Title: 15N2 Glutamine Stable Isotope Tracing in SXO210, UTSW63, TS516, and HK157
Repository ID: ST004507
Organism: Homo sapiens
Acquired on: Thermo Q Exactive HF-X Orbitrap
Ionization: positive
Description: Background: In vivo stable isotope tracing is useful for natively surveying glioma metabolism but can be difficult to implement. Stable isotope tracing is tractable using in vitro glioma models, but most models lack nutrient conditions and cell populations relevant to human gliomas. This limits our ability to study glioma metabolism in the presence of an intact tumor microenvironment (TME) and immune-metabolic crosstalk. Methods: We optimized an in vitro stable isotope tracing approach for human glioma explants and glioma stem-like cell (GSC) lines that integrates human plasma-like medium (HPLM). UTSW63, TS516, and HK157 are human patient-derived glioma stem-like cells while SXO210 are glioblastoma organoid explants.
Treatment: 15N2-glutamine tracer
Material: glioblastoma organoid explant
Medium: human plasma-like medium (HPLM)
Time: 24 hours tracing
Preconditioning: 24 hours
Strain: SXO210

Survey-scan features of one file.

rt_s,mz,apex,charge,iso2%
832,121.065,4.6e4,-,-
832,107.089,4.4e4,-,-
834,140.001,1.7e5,-,-
834,96.044,1.4e5,-,-
834,195.122,6.8e4,-,-
834,198.123,5.0e4,-,-
834,341.017,3.7e4,-,-
835,91.054,3.2e5,-,-
835,212.089,1.7e5,-,-
835,370.120,5.1e4,-,-
836,160.901,1.9e5,-,-
836,226.971,1.5e5,-,-
836,322.909,5.3e4,-,-
836,371.117,5.1e4,-,-
836,304.898,5.1e4,-,-
837,375.936,1.9e5,-,-
837,430.087,1.9e5,-,-
837,468.852,1.4e5,-,-
837,213.159,9.3e4,-,-
837,124.039,8.2e4,-,-
837,335.944,8.1e4,-,-
837,340.949,5.5e4,-,-
837,165.113,4.5e4,-,-
837,246.997,4.0e4,-,-
838,446.118,5.7e5,-,-
838,403.178,1.4e5,-,-
838,346.981,8.7e4,-,-
838,102.055,8.5e4,-,-
838,359.027,8.1e4,-,-
838,378.899,7.5e4,-,-
838,240.094,5.6e4,-,-
838,652.839,4.7e4,-,-
838,297.959,4.4e4,-,-
839,385.152,2.6e5,-,-
839,338.883,6.4e4,-,-
839,115.094,5.0e4,-,-
839,356.068,5.0e4,-,-
839,155.106,3.7e4,-,-
840,106.086,1.2e6,-,-
840,212.100,3.1e5,-,-
840,374.902,1.7e5,-,-
840,328.160,1.1e5,-,-
840,169.133,8.5e4,-,-
840,418.891,5.4e4,-,-
840,547.401,3.8e4,-,-
840,184.073,3.8e4,-,-
842,156.076,7.1e5,-,-
842,166.107,2.9e5,-,-
842,275.977,2.3e5,-,-
842,81.045,9.4e4,-,-
842,212.076,7.1e4,-,-
842,105.074,6.3e4,-,-
842,160.096,6.2e4,-,-
842,127.050,6.1e4,-,-
842,552.832,4.9e4,-,-
842,276.961,4.4e4,-,-
842,150.116,4.0e4,-,-
842,212.070,4.0e4,-,-
842,449.112,3.8e4,-,-
842,176.122,3.7e4,-,-
843,187.126,1.8e5,1,-
843,350.014,9.9e4,-,-
843,185.050,8.6e4,-,-
843,129.066,7.5e4,-,-
843,262.110,7.2e4,-,-
843,454.813,6.4e4,-,-
843,122.073,6.2e4,-,-
843,296.101,6.0e4,-,-
843,154.005,5.0e4,-,-
843,212.077,4.8e4,-,-
843,370.981,4.7e4,-,-
844,74.096,1.4e6,-,-
844,402.178,5.4e5,-,-
844,209.041,3.1e5,-,-
844,102.091,2.5e5,-,-
844,293.097,1.1e5,-,-
844,100.075,1.1e5,-,-
844,212.164,8.5e4,-,-
844,317.933,6.6e4,-,-
844,123.078,6.0e4,-,-
844,213.093,5.9e4,-,-
844,142.097,5.2e4,-,-
844,170.117,5.1e4,-,-
844,94.065,4.1e4,-,-
844,139.988,4.0e4,-,-
845,104.070,1.5e6,-,-
845,124.087,4.2e5,-,-
845,100.112,1.3e5,-,-
845,250.177,8.3e4,-,-
845,167.081,5.4e4,-,-
845,217.081,4.8e4,-,-
846,194.102,1.6e5,-,-
846,404.175,1.2e5,-,-
846,166.086,5.6e4,-,-
846,300.468,4.0e4,-,-
846,137.071,3.7e4,-,-
847,354.284,4.6e4,-,-
847,192.014,4.5e4,-,-
847,118.064,4.4e4,-,-
847,406.850,3.7e4,-,-
849,225.042,1.9e5,-,-
849,202.180,8.5e4,-,-
849,158.154,7.0e4,-,-
849,332.047,4.0e4,-,-
849,157.097,3.8e4,-,-
849,101.060,3.7e4,-,-
850,171.112,1.1e6,-,-
850,146.980,6.0e5,-,-
850,136.061,2.9e5,-,-
850,298.943,2.0e5,-,-
850,97.039,1.6e5,-,-
850,212.088,1.4e5,-,-
850,212.038,1.1e5,-,-
850,239.105,8.5e4,-,-
850,212.113,6.6e4,-,-
850,433.329,5.8e4,-,-
850,572.826,4.1e4,-,-
851,190.071,5.8e4,-,-
851,158.081,5.7e4,-,-
851,466.139,4.9e4,-,-
851,236.149,3.8e4,-,-
852,195.122,9.5e4,-,-
852,145.985,4.9e4,-,-
852,100.039,4.9e4,-,-
852,356.069,4.8e4,-,-
852,212.082,4.6e4,-,-
853,74.096,1.5e6,-,-
853,221.016,8.8e4,-,-
853,88.021,7.4e4,-,-
853,334.960,7.0e4,-,-
853,391.910,6.9e4,-,-
853,249.123,5.1e4,-,-
853,198.123,5.0e4,-,-
853,434.866,3.9e4,-,-
854,106.086,1.1e6,-,-
854,90.091,8.7e5,-,-
854,203.060,1.4e5,-,-
854,187.037,1.2e5,-,-
854,299.977,1.1e5,-,-
854,72.044,8.9e4,-,-
854,164.091,8.7e4,-,-
854,448.117,8.6e4,-,-
854,125.107,8.4e4,-,-
854,266.172,6.9e4,-,-
854,241.154,6.6e4,-,-
854,144.065,6.1e4,-,-
854,384.220,3.9e4,-,-
855,149.023,1.2e6,-,-
855,181.028,6.0e5,1,-
855,223.063,3.9e5,-,-
855,113.090,1.0e5,-,-
855,251.053,5.5e4,-,-
855,606.368,5.0e4,-,-
855,117.066,4.9e4,-,-
855,143.081,4.9e4,-,-
855,206.066,4.7e4,-,-
855,76.076,4.7e4,-,-
855,230.175,4.4e4,-,-
855,178.035,4.0e4,-,-
855,562.340,3.9e4,-,-
857,132.076,7.9e5,-,-
857,212.099,2.9e5,-,-
857,104.107,1.6e5,-,-
857,405.198,1.3e5,-,-
857,244.190,1.2e5,-,-
857,502.372,1.1e5,-,-
857,212.152,1.1e5,-,-
857,373.097,8.2e4,-,-
857,216.011,5.3e4,-,-
857,213.123,4.2e4,-,-
858,152.047,1.8e5,-,-
858,264.010,1.8e5,-,-
858,212.089,1.3e5,-,-
858,235.080,8.1e4,-,-
858,180.086,8.1e4,-,-
858,284.221,6.5e4,-,-
858,164.128,5.8e4,-,-
858,94.065,5.4e4,-,-
858,459.349,5.0e4,-,-
858,400.242,4.9e4,-,-
858,246.997,4.8e4,-,-
858,438.839,4.7e4,-,-
858,212.119,3.9e4,-,-
858,235.912,3.8e4,-,-
859,452.878,1.6e5,-,-
859,351.936,1.5e5,-,-
859,199.180,1.5e5,-,-
859,225.241,1.4e5,-,-
859,194.084,1.0e5,-,-
859,274.993,5.8e4,-,-
859,176.091,4.0e4,-,-
859,156.990,3.8e4,-,-
860,171.112,1.1e6,-,-
860,212.101,2.0e5,-,-
860,143.039,9.4e4,-,-
860,314.917,8.8e4,-,-
860,311.944,7.7e4,-,-
860,157.133,5.2e4,-,-
860,238.128,5.2e4,-,-
860,162.076,5.0e4,-,-
